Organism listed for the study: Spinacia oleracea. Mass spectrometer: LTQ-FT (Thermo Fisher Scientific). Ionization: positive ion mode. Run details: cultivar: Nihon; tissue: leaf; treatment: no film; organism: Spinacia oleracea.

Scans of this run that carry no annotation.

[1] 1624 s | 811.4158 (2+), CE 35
666.0367 / 220
680.0157 / 560
680.9286 / 142
722.6129 / 170
727.5690 / 44
736.4949 / 999
737.4019 / 224
788.0054 / 144
788.9698 / 49
793.1340 / 84
794.0098 / 52
1065.3749 / 90
1066.3715 / 51
1164.4509 / 192
1165.4501 / 158
1166.5083 / 46
1221.4651 / 88
1222.5166 / 79

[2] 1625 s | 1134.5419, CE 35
508.9486 / 375
1029.9084 / 999

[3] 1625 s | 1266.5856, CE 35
822.4154 / 147
1178.4995 / 137
1187.5823 / 200
1200.8525 / 999
1205.2268 / 148

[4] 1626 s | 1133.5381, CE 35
1105.8550 / 999

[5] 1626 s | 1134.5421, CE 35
777.8217 / 999

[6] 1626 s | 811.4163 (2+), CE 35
665.7039 / 126
666.4427 / 152
680.0120 / 779
680.9597 / 150
722.3203 / 106
722.9734 / 135
727.7135 / 66
736.4866 / 999
737.3798 / 209
788.1019 / 178
792.9521 / 80
793.8892 / 73
994.3537 / 63
1065.4183 / 110
1164.4590 / 216
1165.4067 / 184
1221.4141 / 113
1222.4507 / 92

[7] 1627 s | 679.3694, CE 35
273.2477 / 108
324.9257 / 99
379.4005 / 110
448.0792 / 175
482.1511 / 152
494.4908 / 84
507.8297 / 108
514.5103 / 94
522.0552 / 198
549.1793 / 86
605.1295 / 117
629.0246 / 114
629.9404 / 79
642.9649 / 122
647.2406 / 999
648.2899 / 71
651.5891 / 128
661.0902 / 281

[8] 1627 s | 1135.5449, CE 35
928.0645 / 969
942.5304 / 999

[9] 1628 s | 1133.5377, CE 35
368.1560 / 755
875.5575 / 842
1034.7498 / 999

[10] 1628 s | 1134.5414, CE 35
948.9817 / 972
1004.3718 / 999

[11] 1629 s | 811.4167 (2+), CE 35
666.0389 / 192
666.9919 / 53
680.0449 / 653
680.9494 / 110
722.2889 / 85
723.0418 / 134
727.6457 / 52
736.5433 / 999
737.3885 / 197
788.0591 / 182
793.1002 / 73
1065.4089 / 76
1066.3833 / 62
1164.4297 / 218
1165.4874 / 145
1166.5052 / 51
1221.4895 / 109
1222.4985 / 77

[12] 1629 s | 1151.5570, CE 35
1128.7490 / 999

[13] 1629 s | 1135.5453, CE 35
796.2128 / 999
852.0297 / 388
864.5416 / 474
973.0909 / 395

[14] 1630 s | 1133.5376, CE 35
937.4550 / 999

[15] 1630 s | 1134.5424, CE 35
612.9304 / 802
1058.9812 / 999

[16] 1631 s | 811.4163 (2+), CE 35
666.0501 / 223
679.7194 / 357
680.4841 / 481
722.5690 / 169
723.4399 / 48
727.6494 / 71
736.5189 / 999
737.3896 / 205
788.1126 / 179
793.2164 / 86
994.4459 / 57
1065.3220 / 114
1066.4382 / 59
1164.4596 / 194
1165.4402 / 148
1166.4257 / 46
1221.4468 / 109
1222.4574 / 82

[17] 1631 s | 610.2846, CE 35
174.1209 / 36
195.0822 / 185
224.2547 / 31
236.0883 / 94
365.2675 / 134
366.2675 / 46
368.1754 / 105
397.2275 / 999
398.2964 / 233
434.2065 / 33
436.1046 / 140
448.1553 / 991
449.1711 / 221
577.2042 / 246
578.2646 / 82

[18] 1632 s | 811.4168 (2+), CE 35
666.0676 / 275
666.9398 / 86
680.0401 / 914
680.9080 / 168
722.6188 / 239
727.6503 / 84
736.2803 / 663
736.9527 / 999
788.0387 / 205
793.1347 / 102
794.0676 / 59
994.3369 / 62
1065.3926 / 134
1066.5219 / 80
1164.4011 / 296
1165.4771 / 222
1221.4307 / 130
1222.5522 / 115

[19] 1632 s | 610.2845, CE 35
174.2105 / 33
195.1285 / 169
236.0744 / 94
365.2152 / 161
366.2300 / 52
368.1874 / 110
397.2580 / 981
398.2115 / 246
436.1216 / 120
437.2145 / 31
448.1855 / 999
449.1973 / 284
577.2047 / 210
578.2596 / 101
592.2392 / 32

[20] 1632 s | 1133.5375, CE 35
812.7278 / 999

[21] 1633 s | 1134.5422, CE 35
562.8062 / 958
686.9821 / 462
985.0952 / 309
1063.9546 / 999
1077.0601 / 917

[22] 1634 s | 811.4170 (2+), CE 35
665.8140 / 99
666.5338 / 179
680.0720 / 668
680.9280 / 140
722.3185 / 92
723.0156 / 150
727.7082 / 49
736.6086 / 999
737.4232 / 176
788.1758 / 140
793.0941 / 46
793.8670 / 62
1065.4192 / 89
1066.4395 / 51
1164.3889 / 163
1165.3815 / 158
1221.4841 / 85
1222.5066 / 87

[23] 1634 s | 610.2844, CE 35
174.2116 / 32
195.0872 / 168
236.1799 / 86
365.1971 / 132
366.2400 / 45
368.3012 / 100
397.1873 / 955
398.1790 / 220
436.1094 / 132
448.1910 / 999
449.1724 / 204
577.2205 / 217
578.2385 / 81

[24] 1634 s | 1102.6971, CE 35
339.0473 / 67
391.2102 / 65
485.3853 / 210
486.4150 / 207
487.3969 / 45
504.1878 / 64
607.3738 / 88
608.2622 / 83
647.2053 / 243
648.2708 / 318
665.2134 / 674
666.2577 / 999
892.3589 / 115
893.3289 / 68
970.8910 / 43
989.4720 / 57
1044.3912 / 264
1084.4493 / 412

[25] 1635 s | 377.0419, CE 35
307.9745 / 659
308.9965 / 999

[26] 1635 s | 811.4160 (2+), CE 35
666.0069 / 231
666.9257 / 52
680.0486 / 660
680.8815 / 138
722.5728 / 178
723.5143 / 56
727.7023 / 52
736.5855 / 999
737.4417 / 177
788.0663 / 148
793.1202 / 79
1065.3569 / 86
1066.3928 / 59
1164.4635 / 177
1165.4854 / 136
1166.5469 / 49
1221.5018 / 94
1222.4973 / 79

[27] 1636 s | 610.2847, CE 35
174.1217 / 34
195.1030 / 163
224.1846 / 32
236.2262 / 106
365.2726 / 142
366.2476 / 40
368.2459 / 102
397.2238 / 985
398.2041 / 241
434.2906 / 37
436.1351 / 137
448.1431 / 999
449.1517 / 228
577.2219 / 226
578.2344 / 93
592.2658 / 32

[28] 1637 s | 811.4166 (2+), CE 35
666.0911 / 243
679.7374 / 329
680.4830 / 539
722.6025 / 148
727.7869 / 49
728.4814 / 51
736.5776 / 999
737.3870 / 260
788.1475 / 180
793.1198 / 78
794.0142 / 54
1065.3798 / 72
1066.3967 / 77
1164.4343 / 217
1165.4141 / 167
1166.4752 / 59
1221.4696 / 90
1222.4268 / 107

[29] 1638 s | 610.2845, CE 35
195.0857 / 181
224.1779 / 32
236.2070 / 92
365.2233 / 143
366.2005 / 51
368.1826 / 103
397.2089 / 974
398.2917 / 225
436.1714 / 121
448.1876 / 999
449.2070 / 237
577.2236 / 249
578.3246 / 87
592.1833 / 30

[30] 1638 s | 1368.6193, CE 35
606.3202 / 180
704.4929 / 532
1205.8080 / 999
1225.4128 / 332
